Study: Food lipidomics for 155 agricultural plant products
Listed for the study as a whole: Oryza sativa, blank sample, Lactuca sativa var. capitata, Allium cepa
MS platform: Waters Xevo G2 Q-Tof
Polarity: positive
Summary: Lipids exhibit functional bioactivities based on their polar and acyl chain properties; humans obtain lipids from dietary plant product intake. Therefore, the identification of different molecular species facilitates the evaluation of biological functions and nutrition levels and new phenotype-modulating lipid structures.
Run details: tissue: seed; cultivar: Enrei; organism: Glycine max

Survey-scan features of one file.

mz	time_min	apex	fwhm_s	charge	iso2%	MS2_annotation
436.3386	3.22	2.4e3	9	-	-
800.5764	3.24	6.3e3	13	-	-
449.3347	3.24	2.5e3	10	-	-
754.4991	3.25	3.0e3	4	-	-
371.3140	3.26	1.0e4	7	1	5
592.4540	3.26	9.9e3	5	-	-
395.3654	3.26	3.9e3	4	-	-
597.4102	3.28	6.3e3	5	1	-
790.5538	3.33	9.9e3	6	1	14
774.5582	3.34	1.3e4	7	1	-
772.5447	3.34	1.0e4	6	1	-
585.4111	3.34	8.4e3	6	1	-
429.3701	3.34	5.9e3	5	-	-
666.5204	3.34	3.1e3	11	-	-
798.5604	3.37	5.5e4	7	1	29	C44H80NO9P [M+H]+
580.4552	3.37	3.5e4	5	1	-
383.3655	3.37	1.3e4	5	-	-
816.5673	3.37	6.1e3	8	1	-
593.4568	3.39	1.2e4	8	-	-
395.3656	3.39	8.2e3	5	-	-
597.4098	3.42	8.5e3	5	-	-
338.3408	3.45	8.0e4	6	1	-
756.5157	3.45	2.7e3	8	1	-
594.4708	3.49	8.6e4	7	1	-	C35H64NO6+
397.3813	3.49	3.4e4	7	1	-
599.4261	3.49	7.5e3	7	1	-
1175.8607	3.49	6.4e3	7	-	-
874.5388	3.53	3.2e4	8	-	-	PI 36:5, C45H77O13P [M+NH4]+
774.5616	3.53	1.2e4	8	-	-
776.5729	3.53	4.0e3	11	-	-
668.5467	3.53	3.1e3	15	-	-
419.3143	3.56	3.4e4	13	1	-
800.5759	3.57	1.3e4	8	1	22
568.4247	3.57	6.5e3	6	-	-
762.5008	3.57	3.0e3	8	-	-
724.4885	3.60	9.3e3	6	1	-
740.5194	3.62	2.8e4	7	1	-
399.3460	3.62	1.0e4	12	1	5
830.5469	3.62	5.3e3	14	1	-
757.5418	3.62	4.0e3	7	1	-
778.5360	3.66	1.9e5	8	1	15	PC 36:6, C44H76NO8P [M+H]+
850.5413	3.66	9.5e4	8	1	-
834.5204	3.66	9.5e3	10	-	-
573.4859	3.66	8.4e3	6	-	-
876.5583	3.69	1.2e5	6	1	16	PI 36:4, C45H79O13P [M+NH4]+
599.5002	3.69	6.0e3	8	-	-
488.3923	3.69	3.6e3	8	-	-
433.3274	3.69	2.9e3	12	-	-
772.5460	3.69	2.6e3	6	-	-
736.4910	3.73	1.7e4	8	-	-	PE 36:6, C41H70NO8P [M+H]+
806.5502	3.73	2.5e3	13	-	-
726.5043	3.76	1.5e5	7	1	11	C40H73NO8P+
754.5359	3.76	2.3e4	7	1	13
709.4816	3.76	7.6e3	5	-	-
767.5297	3.76	3.5e3	9	-	-
788.5424	3.78	2.7e4	7	-	-	PG 36:4, C42H75O10P [M+NH4]+
431.3494	3.78	1.6e4	8	1	-
790.5477	3.78	3.3e3	12	-	-
676.4861	3.78	3.0e3	5	-	-
837.5394	3.81	1.3e4	8	-	-
780.5517	3.85	2.1e6	10	1	13	C44H78NO8P [M+H]+
852.5577	3.85	3.7e5	6	1	-	PI 34:2, C43H79O13P [M+NH4]+
742.5361	3.85	1.8e4	10	1	-
576.5059	3.85	1.5e4	8	-	-
855.5685	3.85	1.2e4	6	-	-
615.4961	3.85	2.7e3	10	-	-
714.5491	3.89	1.0e5	6	-	-
879.5776	3.89	2.6e4	6	-	-
768.5532	3.89	2.2e4	6	1	-
861.5470	3.89	9.7e3	6	-	-
650.5337	3.89	2.6e3	18	-	-
702.5047	3.92	5.2e4	8	1	10
427.3772	3.92	2.9e4	12	1	31
444.4033	3.92	1.2e4	10	-	-
958.7391	3.92	3.6e3	16	-	-
685.4735	3.92	2.8e3	8	-	-
728.5209	3.95	4.4e5	10	1	13
764.5419	3.95	9.1e4	6	1	-	PG 34:2, C40H75O10P [M+NH4]+
711.4922	3.95	2.1e4	17	1	-
599.5035	3.95	1.2e4	12	1	-
689.4927	3.95	2.3e3	14	-	-
756.5517	3.99	6.7e5	8	1	13	PC 34:3, C42H78NO8P [M+H]+
790.5579	3.99	6.8e3	10	-	-
810.5785	4.02	2.3e3	10	-	-
782.5677	4.05	4.6e6	8	1	15
855.5746	4.05	2.6e4	12	-	-
744.5491	4.05	1.5e4	12	1	-
840.6182	4.05	8.2e3	8	1	-
577.5150	4.05	7.1e3	12	1	-
714.5050	4.09	1.1e5	8	1	3	PE 34:3, C39H72NO8P [M+H]+
740.5201	4.13	9.3e5	6	1	12	PE 36:4, C41H74NO8P [M+H]+
704.5200	4.13	2.7e5	12	1	12	C38H75NO8P+
732.5495	4.13	3.3e4	8	1	-
770.5667	4.13	2.5e4	6	1	-
687.4941	4.13	2.0e4	6	1	-
575.5017	4.13	1.4e4	10	-	-
880.5881	4.16	4.6e4	6	1	17	PI 36:2, C45H83O13P [M+NH4]+
766.5603	4.16	1.4e4	8	-	-
863.5615	4.16	1.1e4	6	-	-
601.5177	4.16	4.8e3	6	-	-
808.5819	4.16	4.2e3	8	-	-
960.7461	4.16	2.3e3	16	-	-
730.5356	4.19	1.1e5	8	-	-	C40H77NO8P+
713.5076	4.19	5.5e3	10	-	-
603.5302	4.19	3.5e3	6	-	-
758.5675	4.23	4.0e6	8	1	12	PC 34:2, C42H80NO8P [M+H]+
816.6216	4.23	8.4e3	8	1	-
784.5821	4.30	2.9e6	8	1	13
792.5721	4.30	3.8e3	8	-	-
784.8088	4.30	3.8e3	12	-	-
716.5191	4.34	7.1e5	6	1	11	PE 34:2, C39H74NO8P [M+H]+
842.6356	4.34	1.1e4	10	-	-
796.5865	4.34	4.2e3	12	1	-
746.5596	4.34	3.5e3	12	1	-
706.5349	4.37	4.5e4	6	1	-	C38H77NO8P+
742.5337	4.40	2.9e5	8	1	12	PE 36:3, C41H76NO8P [M+H]+
734.5650	4.40	1.5e5	8	1	12
810.5960	4.40	2.6e4	8	1	-	PC 38:4, C46H84NO8P [M+H]+
413.3752	4.40	2.4e4	6	-	-
756.5403	4.40	3.4e3	17	-	-
772.5804	4.44	5.3e4	8	1	4	C43H82NO8P [M+H]+
882.6000	4.44	1.2e4	6	-	-
732.5489	4.47	4.0e4	10	1	-
798.5987	4.47	1.6e4	15	1	15
760.5807	4.50	1.1e6	8	1	12	C42H82NO8P [M+H]+
430.3780	4.50	3.8e4	8	-	-
429.3700	4.50	1.9e4	10	-	-
798.5937	4.50	1.3e4	12	1	19
761.4914	4.50	3.4e3	14	-	-
780.5582	4.54	2.4e3	25	-	-
944.7502	4.57	9.0e3	11	1	-
962.6726	4.57	2.7e3	7	-	-
718.5353	4.60	1.5e5	6	1	12	PE 34:1, C39H76NO8P [M+H]+
419.3156	4.60	2.5e3	33	-	-
786.5972	4.62	9.3e5	10	1	14	C44H85NO8P+
844.6509	4.62	7.9e3	10	1	-
808.5769	4.62	7.6e3	12	1	-
824.5564	4.65	3.5e3	10	1	15
812.6129	4.71	5.5e4	8	1	13	PC 38:3, C46H86NO8P [M+H]+
774.5957	4.71	8.7e3	7	1	18
942.7366	4.71	6.6e3	14	1	-
860.6758	4.71	2.3e3	7	-	-
632.5225	4.74	1.2e5	9	1	11	DG 36:5, C39H66O5 [M+NH4]+
744.5498	4.74	7.8e4	9	1	12
766.5357	4.74	4.8e3	11	1	-
637.4783	4.77	9.7e3	8	1	-
653.4513	4.77	6.5e3	10	1	18
770.5622	4.77	3.6e3	6	-	-
597.4884	4.80	3.2e3	6	-	-
800.6111	4.80	2.8e3	10	1	-
646.5390	4.80	2.6e3	10	-	-
947.7604	4.83	2.3e3	15	1	-
537.5332	4.84	7.8e4	5	1	-
762.5952	4.84	8.9e3	8	1	10
595.5865	4.84	5.6e3	5	1	-
392.2862	4.88	2.5e3	98	-	-
810.5898	4.93	3.9e3	6	1	-
788.6132	4.94	1.1e5	8	1	14	PC 36:1, C44H86NO8P [M+H]+
608.5228	4.94	3.7e4	9	1	10
613.4736	4.94	4.9e3	9	1	-
944.7515	4.96	9.3e3	13	1	-
429.3716	4.96	2.5e3	13	-	-
816.6528	5.00	1.4e4	5	-	-
118.0866	5.00	6.6e3	156	-	-
634.5384	5.03	5.0e5	10	1	12
655.4669	5.03	1.3e4	11	1	-
746.5666	5.03	9.7e3	8	1	-
648.5545	5.03	6.4e3	13	1	14
662.5692	5.03	4.5e3	13	1	-
817.6374	5.03	2.5e3	12	-	-
639.4939	5.06	2.4e4	13	1	10
617.5128	5.06	1.8e4	8	1	11
750.6109	5.06	2.5e3	7	-	-
674.5326	5.09	4.9e4	7	-	-
599.5003	5.09	1.7e4	7	1	-
924.7241	5.09	6.2e3	10	1	-
814.6281	5.13	2.0e4	9	1	-	PC 38:2, C46H88NO8P [M+H]+
875.7072	5.15	3.0e3	5	1	-
419.3140	5.17	3.8e3	94	1	-
929.7578	5.17	3.4e3	9	-	-
1016.7445	5.17	2.4e3	5	-	-
391.2828	5.19	8.7e3	203	-	-
772.5793	5.20	3.8e3	5	1	-
922.7138	5.21	5.1e3	10	1	-
844.6051	5.21	4.3e3	19	1	17
942.7385	5.21	3.7e3	16	-	-
830.6710	5.21	2.8e3	11	1	16
680.4790	5.24	1.6e4	5	1	11	C42H67NO4P+
663.4526	5.24	1.4e4	5	1	9
313.2722	5.24	3.7e3	6	-	-
721.5049	5.24	2.9e3	5	-	-
610.5399	5.26	2.7e5	8	1	9	DG 34:2, C37H68O5 [M+NH4]+
615.4947	5.26	2.0e4	9	1	-
631.4668	5.26	1.1e4	7	1	-
624.5546	5.26	4.3e3	10	1	-
651.5632	5.29	8.3e3	10	1	-
565.5662	5.32	6.6e4	8	1	-
575.5033	5.32	2.6e4	9	1	-
946.7709	5.32	1.4e4	12	1	37
636.5550	5.35	2.0e5	10	1	13	DG 36:3, C39H70O5 [M+NH4]+
927.7447	5.35	1.2e4	10	-	-
641.5110	5.35	1.1e4	13	1	-
650.5371	5.35	9.3e3	12	-	-
943.7428	5.35	2.4e3	18	-	-
657.4834	5.39	6.6e3	8	1	-
828.6463	5.39	3.4e3	12	-	-
676.5495	5.43	1.9e5	8	-	-	C41H74NO6+
1017.7604	5.43	3.0e4	6	1	20
678.5580	5.43	2.6e4	8	-	-
601.5163	5.43	1.6e4	8	-	-
1000.7358	5.43	1.5e4	6	1	-
718.5758	5.43	5.0e3	8	-	-
619.5278	5.43	4.8e3	10	-	-
920.7521	5.43	3.9e3	24	1	-
690.5655	5.43	3.0e3	8	-	-
844.6845	5.46	1.9e4	12	1	18	C48H93NO10 [M+H]+
924.7273	5.49	4.1e4	15	1	-
866.6700	5.49	4.1e3	7	-	-
965.7468	5.51	3.1e3	7	1	-
930.6884	5.51	2.9e3	7	-	-
788.6306	5.52	3.9e3	13	1	-
586.5380	5.52	2.8e3	9	1	-
758.5648	5.53	2.4e3	26	-	-
922.7678	5.57	5.8e3	8	1	-
617.5100	5.57	3.6e3	9	1	-
612.5555	5.59	4.6e4	10	1	9	DG 34:1, C37H70O5 [M+NH4]+
617.5153	5.59	3.3e3	12	-	-
842.6629	5.61	2.5e4	10	1	-	PC 40:2, C48H92NO8P [M+H]+
926.7421	5.64	1.3e5	17	1	-	C57H100NO8+
993.7597	5.64	1.7e4	8	1	-
994.7577	5.64	1.0e4	10	-	-
948.7841	5.64	9.4e3	11	1	38
976.7353	5.64	8.8e3	9	1	-
967.7652	5.64	6.5e3	18	1	-
826.6705	5.64	4.9e3	10	-	-
893.7193	5.64	3.1e3	10	-	-
954.7667	5.64	2.6e3	21	-	-
998.7186	5.64	2.4e3	10	1	-
1019.7760	5.68	9.1e4	10	1	24
652.5493	5.68	8.6e4	8	1	12	C39H74NO6+
1002.7505	5.68	4.3e4	8	1	20
840.6677	5.68	1.4e4	10	1	-
800.6136	5.68	1.2e4	6	1	18
577.5168	5.68	7.2e3	8	-	-
1024.7338	5.68	6.5e3	8	1	-
972.7829	5.68	4.8e3	17	1	-
944.7524	5.68	3.3e3	10	-	-
639.5755	5.72	2.8e4	13	-	-
900.7253	5.72	1.1e4	11	1	-
852.6679	5.75	8.3e3	9	1	-
147.9314	5.75	2.4e3	111	-	-
678.5646	5.77	1.7e5	6	1	14	C41H76NO6+
719.5900	5.77	9.7e3	6	-	-
603.5334	5.77	5.8e3	13	-	-
683.5224	5.77	4.2e3	6	-	-
947.6714	5.77	4.0e3	8	1	-
706.5961	5.77	3.0e3	6	-	-
931.7019	5.79	1.0e4	8	-	-
643.5263	5.79	4.3e3	8	1	-
964.7348	5.79	2.9e3	11	1	-
594.6021	5.82	5.8e3	7	-	-
872.6241	5.82	2.6e3	17	1	-
854.6840	5.85	5.5e4	6	1	34	C53H92NO7+
974.7990	5.85	1.5e4	11	1	-
906.7258	5.85	5.6e3	9	-	-
790.6515	5.85	3.5e3	6	-	-
995.7743	5.89	9.7e4	8	1	23
978.7486	5.89	5.1e4	8	1	22	C57H105NO9P+
816.6621	5.89	6.9e3	8	-	-
942.7604	5.89	3.5e3	25	-	-
928.7567	5.93	3.1e5	8	1	-	C57H102NO8+
969.7804	5.93	1.8e4	8	1	-	C59H105N2O8+
933.7131	5.93	7.6e3	8	1	-
949.6857	5.93	4.1e3	14	1	35
893.7232	5.93	3.6e3	8	1	-
956.7840	5.93	3.1e3	12	-	-
1044.8290	5.93	2.7e3	12	1	-
815.6337	5.93	2.5e3	6	-	-
872.7107	5.96	3.4e3	14	-	-
1021.7912	5.99	4.3e4	10	1	24
1004.7652	5.99	2.1e4	8	1	-
1026.7559	5.99	4.5e3	8	1	-
847.6395	5.99	4.4e3	8	-	-
842.6829	6.03	8.9e4	8	1	19	C52H92NO7+
902.7411	6.03	5.4e4	17	1	-	C55H100NO8+
654.5643	6.03	4.4e4	8	-	-
944.7701	6.03	3.3e3	34	-	-
988.8068	6.03	3.1e3	12	1	-
854.6837	6.06	9.5e4	8	1	-	C53H92NO7+
859.6336	6.06	4.0e3	14	-	-
954.7497	6.10	2.1e4	8	1	-
972.7783	6.10	1.9e4	8	-	-
517.2947	6.10	1.6e4	6	1	90
950.7926	6.10	7.5e3	12	1	-
680.5806	6.13	1.1e5	8	1	14
908.7312	6.13	5.2e4	10	1	-
870.6979	6.13	1.2e4	14	1	-
976.8093	6.13	9.3e3	12	1	-
640.5860	6.13	6.2e3	8	-	-
721.6064	6.13	5.0e3	10	-	-
856.6988	6.17	2.2e5	10	1	20	*OCC1OC(OC2CCC3(C)C(=CCC4C3CCC3(C)C(C(C)CCC(CC)C(C)C)CCC43)C2)C(O)C(O)C1O with * = one 18:2 acyl chain, C53H90O7 [M+NH4]+
904.7570	6.17	1.5e5	8	1	21	C55H102NO8+
997.7890	6.17	4.2e4	12	1	22
980.7645	6.17	2.4e4	12	1	-
666.6357	6.17	1.0e4	8	-	-
945.7835	6.17	5.5e3	16	1	-
828.6445	6.20	8.8e3	8	-	-
861.6536	6.20	4.6e3	14	1	-
792.6701	6.20	3.2e3	8	-	-
879.7410	6.20	2.6e3	23	-	-
930.7719	6.24	1.9e5	8	1	-	C57H104NO8+
818.6834	6.24	4.6e4	8	-	-	Glucopyranoside, (3beta,24R)-ergost-5-en-3-yl, 6-hexadecanoate, C50H88O7 [M+NH4]+
971.7989	6.24	8.1e3	6	1	-
820.6912	6.24	7.6e3	6	1	-
878.7438	6.24	4.2e3	21	1	-
958.7986	6.24	2.5e3	27	-	-
830.6829	6.27	4.2e4	8	1	-
1023.8070	6.27	1.6e4	8	1	-
935.7386	6.27	7.2e3	14	1	65
1007.7861	6.27	5.2e3	8	-	-
844.6998	6.34	1.7e4	10	1	-
884.7297	6.38	1.9e4	14	1	-	C55H98NO7+
880.7540	6.38	1.2e4	12	-	-
875.7097	6.38	1.1e4	12	1	24
952.7811	6.38	9.0e3	8	-	-
951.7686	6.38	8.4e3	10	-	-
915.7029	6.38	6.0e3	10	1	-
973.8017	6.38	5.0e3	16	1	-
957.7683	6.38	3.2e3	12	-	-
932.6716	6.38	3.0e3	12	-	-
910.7454	6.41	2.0e5	10	1	-	C57H100NO7+
832.6985	6.41	1.1e5	8	1	18	Sitoindoside I, C51H90O7 [M+NH4]+
881.7591	6.41	1.1e4	10	-	-
837.6521	6.41	4.9e3	8	1	-
882.7501	6.41	3.4e3	15	1	-
397.3840	6.41	3.0e3	12	-	-
924.7560	6.41	2.9e3	10	1	-
906.7711	6.48	5.9e4	8	1	-	C55H104NO8+
999.8036	6.48	7.4e3	10	1	23
978.8268	6.48	3.3e3	10	-	-
971.8108	6.48	2.4e3	10	-	-
858.7143	6.51	5.2e4	8	1	25
982.7764	6.51	5.1e3	10	1	-
863.6691	6.51	5.0e3	6	-	-
947.7973	6.51	2.9e3	10	1	-
932.7876	6.54	6.6e4	9	1	-	TG 54:4;O2, C57H102O8 [M+NH4]+
928.7622	6.57	8.3e3	13	-	-
929.7522	6.57	5.0e3	13	-	-
1025.8233	6.57	3.5e3	9	-	-
419.3139	6.57	3.2e3	74	-	-
960.8187	6.57	2.3e3	21	1	23
891.7046	6.57	2.3e3	9	-	-
908.7310	6.60	1.5e5	9	1	-
949.7529	6.60	1.1e4	11	1	-
939.7597	6.60	3.7e3	13	-	-
937.7828	6.60	3.5e3	19	-	-
851.7105	6.60	2.8e3	11	1	-
886.7463	6.63	8.3e4	11	1	-	C55H96O7 [M+NH4]+
933.6862	6.63	5.2e3	15	1	-
940.7809	6.63	4.8e3	14	-	-
912.5775	6.63	2.6e3	13	-	-
1028.8410	6.63	2.2e3	15	1	-
912.7618	6.67	4.0e5	10	1	-	TG 54:6;O, C57H98O7 [M+NH4]+
877.7260	6.67	2.5e4	11	1	-
953.7883	6.67	2.0e4	10	1	-	C59H105N2O7+
917.7182	6.67	1.3e4	12	1	-
927.7753	6.67	5.2e3	12	-	-
982.8016	6.67	2.3e3	8	-	-
926.7745	6.70	4.0e3	13	-	-
858.7150	6.73	6.3e3	8	-	-
874.7488	6.73	3.2e3	12	1	-
846.7164	6.73	2.5e3	10	-	-
900.7571	6.75	3.0e3	15	1	-
919.7306	6.80	1.3e4	24	1	-
935.7037	6.80	4.8e3	18	1	-
956.8102	6.83	9.9e3	11	1	29
908.7891	6.83	8.1e3	7	1	-
898.7614	6.83	2.6e3	16	-	-
884.7296	6.86	3.8e4	8	1	-	C55H98NO7+
862.7453	6.86	1.4e4	9	1	-
930.7840	6.86	9.1e3	10	1	-
929.7901	6.86	8.1e3	14	-	-
925.7595	6.86	3.3e3	10	-	-
910.7453	6.90	5.4e5	11	1	-
914.7764	6.90	3.3e5	17	1	-	C57H104NO7+
888.7613	6.90	2.2e5	10	1	-	C55H98O7 [M+NH4]+
951.7703	6.90	3.0e4	11	1	-	C59H103N2O7+
853.7226	6.90	1.5e4	8	1	-
893.7179	6.90	6.4e3	9	-	-
908.7665	6.90	3.4e3	10	-	-
980.7820	6.90	2.3e3	11	1	24
936.8167	6.93	2.1e4	9	1	-
879.7392	6.93	1.8e4	13	1	-
955.8027	6.93	1.1e4	17	1	27
906.7725	6.93	1.0e4	9	-	-
911.6292	6.93	4.2e3	13	-	-
932.6759	6.93	2.6e3	9	1	-
902.7778	6.97	3.5e3	23	-	-
860.7298	7.01	7.3e3	17	1	-
898.7498	7.01	4.2e3	8	1	-
